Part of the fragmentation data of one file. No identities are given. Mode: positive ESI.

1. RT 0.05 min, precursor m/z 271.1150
271.1156:88 260.9327:21 203.8820:16 203.0155:100 197.0789:60 186.2219:33 143.0944:18 123.0419:37 97.0135:14 87.9776:22 84.9605:31 64.0505:12 57.0707:13 56.9656:12

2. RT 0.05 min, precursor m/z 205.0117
205.0121:41 190.9965:40 178.1206:100 177.0436:18 166.8725:6 149.0235:21 143.9798:6 120.9819:6 103.0136:6 102.9708:11 84.9604:39 79.9070:5 62.9803:5 59.0028:6 57.0708:10

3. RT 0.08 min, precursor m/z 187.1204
187.1204:60 176.9810:34 175.0015:100 173.0127:9 172.9908:8 160.9861:12 157.1472:7 144.9979:18 144.0135:11 128.1283:8 111.9256:8 102.9709:17 97.9285:7 84.9604:85 73.9196:8 70.0660:14 56.9790:8 56.9656:30

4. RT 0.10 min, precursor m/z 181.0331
181.0334:13 163.0386:2 159.0135:3 158.0169:5 149.0235:4 139.1120:3 139.0759:2 123.0807:7 123.0420:100 121.1015:4 84.9604:9 83.0224:2

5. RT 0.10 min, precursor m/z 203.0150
203.0153:34 185.9886:4 175.0283:4 171.0630:6 163.0346:8 160.0096:6 157.0174:3 142.9830:32 141.0253:12 123.1170:3 117.0039:9 105.0040:49 103.0952:6 102.0919:41 87.9776:100 84.9604:10 62.9825:4 62.0609:14

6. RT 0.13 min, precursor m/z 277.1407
277.1413:100 274.8322:4 262.9286:10 262.3102:3 236.9513:3 235.1691:9 206.8848:4 179.9037:4 123.0420:4 107.0448:3 95.1179:4

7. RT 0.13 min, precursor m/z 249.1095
249.1098:100 221.0479:10 210.9222:6 208.8754:5 203.1047:10 192.9110:7 191.0683:8 185.1142:4 182.7948:4 136.9708:4 116.0656:5 84.9604:30 84.0817:4 64.0453:4 56.0353:4 52.9430:3

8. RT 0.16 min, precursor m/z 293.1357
293.1363:100 290.7006:5 287.3151:6 235.0952:8 206.1482:5 125.8351:5 90.9770:4 81.9125:4 81.0340:4

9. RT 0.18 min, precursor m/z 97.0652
97.0654:36 90.9483:19 79.0549:4 72.9379:100 69.0707:3 56.9431:49 55.9462:6 55.9353:13

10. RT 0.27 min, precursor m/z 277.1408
277.1414:100 262.9292:13 236.7683:4 84.9488:4 66.0466:4 59.0264:4 58.9198:3 52.9097:4

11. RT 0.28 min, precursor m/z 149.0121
123.9456:3 121.1015:5 121.0289:25 120.9812:5 107.0858:4 105.9635:6 105.0338:2 102.9709:16 93.0706:4 93.0342:3 84.9604:100 65.0394:7 62.9825:3 56.9657:4

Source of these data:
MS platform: Q Exactive
Preparation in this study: Commercial chemical standards in 96-well plate, positive-mode ESI, Q Exactive Orbitrap LC-MS/MS.
Run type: standard
Material: ALLANTOIN
Method: positive ESI, Q Exactive Orbitrap
Data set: MSMS-Chooser - GNPS00005
